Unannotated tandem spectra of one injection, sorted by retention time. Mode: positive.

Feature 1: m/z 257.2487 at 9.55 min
**++++ (above 70% of base peak)** 135.1213 207.9717 220.0934 217.1541
**+++ (30-70%)** 164.9757 226.1537 174.0524 123.0809 131.9622 133.1031 182.0892 158.9324 226.9415 198.1261 245.1098 97.9945 200.0060 229.9800 213.0174 219.0332 169.0306 191.9712 87.0428 95.0196 141.0499 148.9964 206.1393 227.0408

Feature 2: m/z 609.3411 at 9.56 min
**++++ (above 70% of base peak)** 609.3397
**++ (10-30%)** 607.3194
**+ (below 10%)** 156.9870 569.7239 217.1102 370.1394 545.1517 95.0846 247.0698 269.1368 565.2438 237.1452 603.8815 244.0156 387.1485 585.6276 299.1770 462.2459 562.1749 527.5993 276.9570 595.4244 75.0454 316.8170 477.2369 567.1434 539.4401 563.2167

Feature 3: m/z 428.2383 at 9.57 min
**++++ (above 70% of base peak)** 428.2387
**++ (10-30%)** 411.2752 426.2320 271.1553 366.2112 172.9926 410.2735 242.0720 385.2259 315.1614 397.1444
**+ (below 10%)** 329.1896 241.0517 192.9186 237.2313 386.2159 280.9270 370.2122 137.0628 280.2638 97.1029 154.0320 196.1178 197.8929 284.1426 301.1507 256.8872 182.9579

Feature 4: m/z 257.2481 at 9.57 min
**++++ (above 70% of base peak)** 257.2448 164.9852
**+++ (30-70%)** 210.9730 184.9572 207.9755 236.0002 229.9043 109.1047 113.9750 125.0946 167.0258 248.1423 139.9885 180.9864 242.0492 125.9658 134.9600 147.0311 157.0027 127.0774 231.0338 101.0418 171.0096 202.9603 208.9689 225.8803 88.0790 123.0828

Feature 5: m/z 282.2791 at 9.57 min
**++++ (above 70% of base peak)** 282.2792
**+++ (30-70%)** 265.2548 135.1195 164.9838 83.0862
**++ (10-30%)** 149.1304 88.0729 185.9274 172.9542 123.0815 210.9745 260.9760 107.0873 123.1206 205.0252 266.1757 85.1032 131.9246 221.1161 271.1070 121.0960 139.9911 214.0139 232.9953 259.0520 122.0697 178.0807 111.0835

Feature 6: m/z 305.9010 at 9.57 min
**++++ (above 70% of base peak)** 304.3041
**+++ (30-70%)** 284.1749 253.8810
**++ (10-30%)** 144.0730 292.6898 166.9459 188.8565 107.0764 223.0975 274.1632 236.0058 231.0327 246.0248 283.1800 239.1101 101.9431 176.0904 188.0522 259.2365 264.8491 285.0502 95.0861 177.1624 173.9895 282.8805 276.8966 279.0899 175.0273

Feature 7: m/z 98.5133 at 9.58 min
**++++ (above 70% of base peak)** 87.0057
**+++ (30-70%)** 96.0104
**++ (10-30%)** 78.0002
**+ (below 10%)** 88.0058 97.0126

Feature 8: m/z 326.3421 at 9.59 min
**++++ (above 70% of base peak)** 326.3426
**++ (10-30%)** 226.8961 282.8819 264.8725 190.8731 208.8838
**+ (below 10%)** 280.8894 77.0098 262.8789 172.8615 303.9311 284.2920 191.0033 254.8929 168.0137 147.1215 121.1011 267.2151 309.1509 128.9641 215.9068 319.3485 179.8837 202.8748 261.8833 289.9192 291.9204 143.8610

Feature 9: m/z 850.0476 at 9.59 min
**++++ (above 70% of base peak)** 807.9933
**++ (10-30%)** 850.0588 809.0140
**+ (below 10%)** 408.7349 806.2306 198.9533 383.0376 504.3594 675.9954 430.0965 231.0313 393.3062 643.8256 629.0693 304.9009 330.1764 784.5039 552.1858 680.9528 732.4962 673.9872 85.1036 146.9383 443.5089 478.0874 578.9072 205.0828 441.2573

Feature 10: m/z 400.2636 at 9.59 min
**++++ (above 70% of base peak)** 400.2625
**+++ (30-70%)** 115.9618
**++ (10-30%)** 366.9981 338.3401 83.0879 339.3423 356.9936 133.9716 97.1008
**+ (below 10%)** 325.1465 380.2296 119.9549 378.0004 329.1771 173.1292 245.9378 175.9917 133.1038 224.9847 125.9962 127.1143 234.0323 321.3120 167.0227 286.9011 368.0002 375.1693 127.9915

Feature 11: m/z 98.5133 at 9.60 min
**++++ (above 70% of base peak)** 96.0106 87.0053
**++ (10-30%)** 78.0003
**+ (below 10%)** 97.0115 86.0078

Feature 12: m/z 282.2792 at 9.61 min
**++++ (above 70% of base peak)** 135.1194 282.2789 164.9902
**+++ (30-70%)** 109.1018 137.1367 202.9463 238.1449 123.0822 84.9587 95.0871 96.0922 192.9810 231.1370 84.9398 207.0959 152.9632 86.0602 107.0847 177.1684 219.0881 239.8521 80.0246 114.9744 125.0993 221.0827 272.6991 181.0085 186.1875

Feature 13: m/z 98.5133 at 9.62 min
**++++ (above 70% of base peak)** 87.0053 96.0110
**++ (10-30%)** 78.0003 97.0112
**+ (below 10%)** 86.0080 95.0137 88.0073 82.9989

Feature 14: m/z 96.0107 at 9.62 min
**++++ (above 70% of base peak)** 96.0105
**+++ (30-70%)** 87.0055 86.0072
**++ (10-30%)** 92.9992 88.9931 94.0133 81.9382

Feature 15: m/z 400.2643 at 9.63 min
**++++ (above 70% of base peak)** 400.2642
**+++ (30-70%)** 338.3427
**++ (10-30%)** 115.9607 367.2649 339.3488 133.9693 378.0043 356.9918 368.2641 232.0756 346.9939
**+ (below 10%)** 367.0070 375.1642 132.9432 382.2493 189.0580 226.9184 173.1323 366.7822 221.0050 125.0990 250.0442 265.9651 229.9234 113.9652 174.0186 228.0797 114.9613

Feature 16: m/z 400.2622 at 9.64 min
**++++ (above 70% of base peak)** 400.2637
**+++ (30-70%)** 338.3405
**++ (10-30%)** 115.9613 367.2690 356.9959 366.9968 367.7701 377.0023 378.0058 382.2498 339.3475 133.9706 345.9937
**+ (below 10%)** 173.1323 368.0044 185.1375 383.2474 372.1934 376.1544 375.1712 398.2470 82.0775 352.9365 298.1581 341.1340 161.0163 287.9737 149.9488

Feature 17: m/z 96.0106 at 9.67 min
**++++ (above 70% of base peak)** 96.0101 87.0042
**+++ (30-70%)** 93.0003 77.9999
**++ (10-30%)** 86.0058 85.0119

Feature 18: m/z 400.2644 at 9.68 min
**++++ (above 70% of base peak)** 400.2646
**++ (10-30%)** 367.2719 338.3416 377.0005 146.9733 382.2494 356.9981 366.9991 115.9627 173.1351
**+ (below 10%)** 142.9800 357.1782 166.9439 296.9350 368.2708 383.2555 340.3692 133.9688 270.1217 384.2479 339.3377 368.0130 398.2550 151.1501 349.7789 257.1035 361.9657 190.0380

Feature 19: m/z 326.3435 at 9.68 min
**++++ (above 70% of base peak)** 326.3413
**++ (10-30%)** 264.8781 172.8613 77.0070 246.8645 226.8928
**+ (below 10%)** 208.8819 283.1807 289.0399 282.8784 254.8900 284.2917 274.1929 204.8536 298.9399 190.8794 97.0521 226.0738 289.2102 290.2535 255.0999 147.0699 171.0230 97.1057 124.9709 180.8855 201.8605 307.8794

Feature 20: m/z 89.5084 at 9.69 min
**++++ (above 70% of base peak)** 87.0054
**++ (10-30%)** 78.0000
**+ (below 10%)** 86.0077 82.9986

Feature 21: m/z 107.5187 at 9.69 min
**++++ (above 70% of base peak)** 95.0124 86.0080
**+++ (30-70%)** 87.0050 96.0108
**++ (10-30%)** 106.0110 77.0021 88.0111 105.0181 79.0563 77.9990
**+ (below 10%)** 87.0487 90.9116 90.0452 80.9420 97.9569 88.9313 79.0025 98.9797

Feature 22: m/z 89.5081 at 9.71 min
**++++ (above 70% of base peak)** 87.0055
**++ (10-30%)** 78.0002
**+ (below 10%)** 86.0078 82.9981

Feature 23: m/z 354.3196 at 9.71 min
**++++ (above 70% of base peak)** 331.3031
**+++ (30-70%)** 354.3222 338.3450 313.2926
**++ (10-30%)** 332.3097 131.0897 314.3006 349.3134 117.0749 101.0465 77.0049 99.0643 89.0431
**+ (below 10%)** 147.0853 149.1079 95.0874 329.1783 79.0232 75.0281 295.2884 339.3480 347.1935 296.2823 306.9240 172.8659 163.0744 349.1195 263.1636

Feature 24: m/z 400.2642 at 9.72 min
**++++ (above 70% of base peak)** 400.2620
**++ (10-30%)** 338.3420 366.9969 115.9610 356.9932 382.2530
**+ (below 10%)** 202.9823 133.9696 377.0056 367.7662 384.2473 316.9820 367.2668 176.9457 295.1222 327.1689 149.0447 310.9993 116.9626 248.9793 308.9371 240.2405 189.0735 228.9073 172.0160 173.1291 210.1087 309.2596

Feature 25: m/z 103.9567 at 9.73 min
**++++ (above 70% of base peak)** 84.0134 81.0158 97.0101 79.0168
**+++ (30-70%)** 80.0208 89.9631 88.0056 95.0149 89.0251 100.9945 101.0077 90.1124

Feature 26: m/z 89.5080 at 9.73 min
**++++ (above 70% of base peak)** 87.0055
**++ (10-30%)** 78.0003

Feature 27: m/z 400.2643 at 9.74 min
**++++ (above 70% of base peak)** 400.2645 338.3444
**+++ (30-70%)** 356.9926 376.9993 367.2639
**++ (10-30%)** 115.9625 133.9694 311.2945 367.7675 382.2530 131.9744 255.2112 367.0075 283.2633 368.0111
**+ (below 10%)** 186.0401 378.3848 329.1697 151.9811 357.9934 171.0475 95.0831 358.8258 228.9167 337.1606 345.9919 155.1179 311.9406

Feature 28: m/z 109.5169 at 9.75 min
**++++ (above 70% of base peak)** 87.0053
**+++ (30-70%)** 96.0105
**++ (10-30%)** 78.0003
**+ (below 10%)** 99.0143 105.0164 86.0073 82.9976 95.0133

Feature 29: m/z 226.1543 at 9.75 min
**++++ (above 70% of base peak)** 221.1491
**+++ (30-70%)** 142.9650 184.9533 159.9687 161.9656 131.9757 114.9609 179.9799 86.1050
**++ (10-30%)** 182.9857 85.1017 184.9848 129.9983 137.0220 113.9667 183.9659 146.9716 149.1326 203.9973 211.1281 214.1414 175.0089 181.0440 185.1057 145.9534 97.1039 134.9628 143.9586

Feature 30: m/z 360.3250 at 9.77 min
**++++ (above 70% of base peak)** 360.3230
**++ (10-30%)** 300.1852 85.1015 116.9707 166.9506 275.0638 117.0749 342.1116 313.1198 114.9585 257.8775 178.0012 186.0729 331.1317 125.0884 191.9477 262.0242 306.0316 345.1751 170.8741 339.3751 213.1293 340.3478 91.0537 155.1096 279.8766 330.2198 339.2484

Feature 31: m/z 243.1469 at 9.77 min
**++++ (above 70% of base peak)** 177.9800
**+++ (30-70%)** 159.9709 201.9784 160.9608 178.9791 116.9797
**++ (10-30%)** 200.9928 197.9935 211.0959 115.9817 222.1438 198.9995 202.9618 188.8763 209.1574 218.9571 129.9998 152.9371 114.9627 156.9879 166.1670 198.9658 115.9527 241.1475 97.1035 201.1313 224.0404 77.0017

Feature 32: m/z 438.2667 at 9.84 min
**++++ (above 70% of base peak)** 410.2717
**++ (10-30%)** 438.2690 414.1668 411.2757 408.2568 392.2599 365.1948 329.1733
**+ (below 10%)** 239.1494 256.1088 128.9622 352.2127 355.1740 371.2174 255.2128 123.1222 160.1110 249.0349 140.9873 282.0496 393.3130 311.1629 333.1685 347.1994 364.2017 310.1591 368.8453 307.1151

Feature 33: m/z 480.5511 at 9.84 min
**++++ (above 70% of base peak)** 480.5518
**++ (10-30%)** 438.2627 410.2695
**+ (below 10%)** 223.0621 408.2621 439.2853 456.2901 208.0326 225.0495 436.2147 224.0612 411.2787 435.2191 399.1979 207.0306 164.9832 360.1875 298.0887 371.1055 437.2640 459.2741 280.1262 309.1345 441.3076 268.1418 158.9939 439.2182 167.0547

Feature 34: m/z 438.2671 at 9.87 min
**++++ (above 70% of base peak)** 410.2693
**+++ (30-70%)** 438.2671
**++ (10-30%)** 411.2761 408.2573 347.1948 395.2287
**+ (below 10%)** 161.9862 173.1341 329.1819 370.2084 182.0245 414.1663 330.1809 417.2082 435.2340 392.2627 312.1648 388.2288 399.2068 311.1419 256.2144 371.2119 338.3457 409.2706 123.0798 185.0199 412.2748 404.2281

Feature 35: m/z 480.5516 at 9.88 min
**++++ (above 70% of base peak)** 480.5495
**++ (10-30%)** 410.2718 438.2667
**+ (below 10%)** 399.2019 439.2628 299.0601 256.3007 225.0443 171.0121 392.2613 441.2921 441.2260 400.8173 390.2373 478.2916 460.2353 152.0450 145.9899 179.0123 371.0991 411.8816 332.9632 417.1782 427.3458 265.1873 329.8892 251.1399 115.9826

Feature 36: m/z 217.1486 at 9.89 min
**++++ (above 70% of base peak)** 133.9290 151.9374
**+++ (30-70%)** 206.1389 174.9556
**++ (10-30%)** 92.9012 169.9502 135.9272 113.9643 195.0185 126.9708 154.9870 158.9298 195.9603 141.9942 153.9340 166.9476 198.1061 108.9598 193.9634 96.0635
**+ (below 10%)** 182.1271 206.0605 214.1254 112.9760 192.9716 202.0131 192.0106 147.9505

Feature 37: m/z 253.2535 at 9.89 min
**++++ (above 70% of base peak)** 253.2544 83.0872 109.1028
**+++ (30-70%)** 172.9897 81.0695 232.1457 97.1049 138.9836 113.9631 188.0061 210.0266 154.9859 209.1131 137.0541 198.1313 230.0355 231.0273 242.0067 196.0055 220.1369 235.2507 193.0149 179.0212 219.0033 161.0923 146.9736 114.9287
**++ (10-30%)** 100.9730

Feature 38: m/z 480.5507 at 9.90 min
**++++ (above 70% of base peak)** 480.5504
**++ (10-30%)** 438.2685 410.2755
**+ (below 10%)** 223.0661 297.0849 299.0605 411.2860 225.0408 441.2907 355.0728 439.2734 477.2910 408.2560 239.0902 435.2265 371.1041 416.1808 392.2710 394.3014 455.1844 248.9827 460.1956 273.0803 281.0457 429.1233 435.0599 141.9637 196.0420

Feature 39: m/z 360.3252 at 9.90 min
**++++ (above 70% of base peak)** 360.3230
**++ (10-30%)** 318.9106 124.0879 273.0540 145.9826 151.1493 168.0491 276.0344 321.0520 148.9369 149.0285 265.1519 308.0699 317.1867 99.0427 164.9493 331.9396 156.9631 200.1261 253.2174 304.1296 182.9518 187.9826 334.9601 321.2078 346.1147 296.8917 142.9818

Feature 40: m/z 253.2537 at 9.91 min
**++++ (above 70% of base peak)** 253.2542 83.0855 156.9933
**+++ (30-70%)** 175.0081 97.1026 229.1439 232.1439 95.0900 212.9652 164.9874 85.1041 168.9789 220.1333 109.1048 242.0114 188.0029 235.2419 209.9893 237.0074 117.9598 97.0661 146.9574 237.1502 113.9657 213.9858 238.0062 110.0705 210.9767

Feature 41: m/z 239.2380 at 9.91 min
**++++ (above 70% of base peak)** 108.9592 206.1445 83.0873 176.9588 158.9509 217.1458 215.1483
**+++ (30-70%)** 197.1329 155.9733 218.1155 218.0141 141.1654 197.9803 159.9685 172.0080 128.9638 130.9686 161.0859 149.0664 154.9884 194.0997 217.9880 157.0297 135.1208 168.9811 111.1164 113.9674 130.0319

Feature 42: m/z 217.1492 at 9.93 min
**++++ (above 70% of base peak)** 133.9289 151.9386
**+++ (30-70%)** 108.9601 124.0891 207.9729 154.9891 174.9563 206.1397 166.9440 169.9516 215.1481 113.9661 182.1238
**++ (10-30%)** 135.9289 89.9636 129.9799 115.0431 131.9734 160.0004 153.9740 194.9404 165.9734 166.9848 192.9633 97.9833 146.9787 200.9805 159.0056

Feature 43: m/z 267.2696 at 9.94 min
**++++ (above 70% of base peak)** 242.8727 244.8731 219.8563 83.0881
**+++ (30-70%)** 267.2662 81.0724 221.8551 212.1409 95.0884 97.1044 229.8499 109.1033 241.8429 137.1332
**++ (10-30%)** 194.1384 183.8360 221.1496 111.0877 243.0715 228.0905 203.1468 248.1466 252.8684 199.9988 185.8294 81.0153 198.9322 213.0185

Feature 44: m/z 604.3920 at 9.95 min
**++++ (above 70% of base peak)** 177.1283 263.1655
**+++ (30-70%)** 207.1025 219.1409 604.3898
**++ (10-30%)** 121.0713 538.2831 163.0772 149.0966 264.1699 173.1368 324.9197 475.2315 501.1005 565.2968 346.7475 583.5067 602.4936 275.8506 281.1884 367.1497 549.4360 112.9899 347.1947 563.1167 253.0416 266.8146 313.0517

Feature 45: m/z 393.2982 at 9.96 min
**++++ (above 70% of base peak)** 393.2978
**++ (10-30%)** 347.1875 329.1778 365.2017
**+ (below 10%)** 309.1519 370.2036 327.1652 307.1365 328.1592 352.1942 311.1638 330.1825 284.1174 348.1893 281.1756 349.1898 123.0785 331.1058 367.2029 182.9510 195.0660 310.1579 193.0650 336.8115 374.2126 387.3100 137.0962 122.9933

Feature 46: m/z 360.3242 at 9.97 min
**++++ (above 70% of base peak)** 360.3195
**++ (10-30%)** 149.0238 95.0884 107.0862 190.9379 240.1633 112.1235 130.9940 299.9860
**+ (below 10%)** 149.0940 316.8821 146.0285 157.0222 327.2709 100.9738 177.1302 203.9003 137.0963 139.0749 125.0999 182.9793 300.8876 306.7889 175.1570 175.9872 192.9809 130.9427 202.9905

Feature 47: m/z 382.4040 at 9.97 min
**++++ (above 70% of base peak)** 382.4023
**+ (below 10%)** 340.3476 166.9451 313.2073 350.2104 364.7941 346.8861 178.9362 366.2864 348.2889 361.2106 158.9766 278.2136 364.2994 128.9850 159.9713 157.9954 215.1118 277.1629 299.0961 129.0480 173.1301 344.0264 183.0090 194.2069 271.8644 341.1375 179.0524

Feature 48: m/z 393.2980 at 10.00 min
**++++ (above 70% of base peak)** 393.2976
**++ (10-30%)** 347.1882 329.1752
**+ (below 10%)** 365.1993 348.1919 370.2109 328.1676 311.1686 327.1632 281.1689 307.1362 368.3031 309.1537 255.0488 369.1958 224.1417 346.9020 374.1303 297.1153 312.1698 167.0342 123.0858 271.1006 226.8434 283.0574 301.1114 310.1520 330.8804

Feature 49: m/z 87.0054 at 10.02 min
**++++ (above 70% of base peak)** 87.0057
**+ (below 10%)** 77.0027 75.0107

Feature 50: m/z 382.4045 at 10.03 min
**++++ (above 70% of base peak)** 382.4071
**+ (below 10%)** 145.0442 129.0475 360.2469 364.3218 250.0923 266.1870 112.9716 78.0078 340.3603 170.1150 297.1131 380.4099 353.8726 115.9582 172.9922 268.8954 333.0583 116.9520 215.8363 234.9034 293.1844 209.1008 220.9820 257.2220 322.9221 97.1043 273.1747

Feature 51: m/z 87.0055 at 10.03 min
**++++ (above 70% of base peak)** 87.0064
**++ (10-30%)** 77.0018 82.0002 76.9550 79.9444 84.0109

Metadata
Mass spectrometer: maXis 4G
Run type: blank
Dataset: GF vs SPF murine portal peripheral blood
